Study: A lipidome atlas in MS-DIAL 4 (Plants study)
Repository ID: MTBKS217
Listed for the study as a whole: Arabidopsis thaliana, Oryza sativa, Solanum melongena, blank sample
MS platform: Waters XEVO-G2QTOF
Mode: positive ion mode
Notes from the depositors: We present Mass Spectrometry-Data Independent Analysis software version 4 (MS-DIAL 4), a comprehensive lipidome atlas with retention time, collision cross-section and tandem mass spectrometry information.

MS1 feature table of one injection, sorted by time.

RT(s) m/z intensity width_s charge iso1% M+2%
215 834.536 6.1e4 7 1 45 -
215 1525.033 4.2e4 6 - - -
215 1507.007 3.4e4 6 - - -
215 851.546 1.9e4 6 - - -
217 778.536 1.8e6 9 1 47 12
217 760.510 3.3e5 6 1 45 -
217 743.485 7.2e4 11 - - -
217 571.472 5.2e4 11 - - -
217 1523.020 2.1e4 6 1 45 -
219 930.614 4.1e4 6 - - -
219 741.528 1.4e4 11 - - -
221 754.536 1.3e5 7 1 45 12
221 726.506 9.5e4 7 - - -
221 728.520 7.5e4 11 1 43 -
221 745.500 7.0e4 11 1 47 -
221 573.486 5.8e4 11 1 37 -
221 1491.005 8.3e3 7 - - -
221 1488.017 4.6e3 11 1 73 88
221 597.487 4.0e3 7 - - -
223 766.544 6.6e5 7 1 46 13
223 551.424 1.0e5 9 1 45 10
223 568.426 5.0e4 9 1 51 -
223 700.491 1.8e4 11 1 39 -
223 1516.057 1.7e4 11 - - -
223 588.469 1.2e4 7 - - -
223 749.518 6.2e3 13 - - -
223 686.471 5.0e3 9 - - -
226 780.553 3.4e6 7 1 55 14
226 956.629 2.5e5 7 1 53 -
226 852.557 8.2e4 15 - - -
226 1525.045 6.0e4 7 - - -
226 742.539 4.5e4 13 1 43 -
226 1527.052 2.6e4 7 1 34 99
226 1531.071 1.0e4 19 - - -
226 712.493 6.7e3 7 - - -
228 1558.089 1.5e4 13 - - -
230 792.561 2.9e6 6 1 51 14
230 1568.089 2.1e5 9 - - -
230 702.506 6.6e4 6 1 40 10
230 1477.022 3.1e4 11 - - -
230 730.537 2.2e4 9 1 43 -
230 834.590 1.6e4 11 - - -
230 1476.008 1.5e4 9 - - -
230 776.538 1.1e4 11 1 34 -
230 1465.024 1.0e4 9 1 89 -
230 335.258 9.4e3 6 - - -
230 427.377 8.4e3 6 - - -
230 1518.057 7.7e3 6 - - -
232 765.545 6.3e4 6 - - -
232 728.521 4.6e4 11 1 40 -
232 575.502 3.2e4 13 1 37 -
232 748.519 1.4e4 11 - - -
232 688.490 4.7e3 6 - - -
235 932.629 7.7e5 6 1 52 16
235 429.373 1.7e4 13 1 33 -
235 1467.036 1.5e4 11 1 75 -
235 1442.026 1.1e4 6 - - -
235 1479.046 9.5e3 17 - - -
237 756.553 3.6e6 9 1 55 14
237 768.561 1.8e5 7 1 50 -
237 1512.095 1.5e5 11 - - -
237 958.644 7.3e4 13 1 56 -
237 1473.102 6.2e3 9 - - -
237 1503.059 6.2e3 11 1 79 35
237 1510.087 3.9e3 17 - - -
239 782.568 2.2e6 9 1 47 13
239 1538.110 6.1e4 7 - - -
239 744.552 3.4e4 9 1 48 -
239 1533.094 5.8e3 11 1 62 -
239 1506.074 4.8e3 13 - - -
239 1499.073 4.4e3 15 - - -
239 718.531 3.4e3 13 - - -
239 841.623 2.8e3 15 - - -
241 794.576 8.6e5 7 1 48 14
241 714.505 8.0e5 9 1 43 10
241 1491.047 3.6e4 13 - - -
241 615.497 3.3e4 7 - - -
241 1470.053 2.0e4 7 1 78 -
241 1455.027 2.0e4 11 1 49 -
241 551.501 1.5e4 9 - - -
241 1559.111 1.1e4 13 - - -
241 723.514 1.1e4 7 - - -
243 741.526 2.0e5 13 - - -
243 766.558 1.0e5 6 - - -
243 704.521 6.5e4 9 1 43 -
243 732.553 6.4e4 13 1 46 -
243 1480.043 2.5e4 11 - - -
243 1482.053 1.5e4 9 1 36 -
243 1517.063 1.2e4 9 - - -
243 750.535 1.1e4 6 - - -
243 1489.049 1.1e4 8 - - -
243 1522.086 4.2e3 9 1 94 -
243 1444.045 3.9e3 7 1 81 53
245 935.648 2.5e5 6 1 30 -
245 808.583 5.7e4 8 1 47 -
248 760.496 7.1e3 6 - - -
248 392.774 4.3e3 10 - - -
248 850.592 2.8e3 31 1 62 -
250 758.568 3.2e6 9 1 51 13
250 817.626 5.2e3 9 - - -
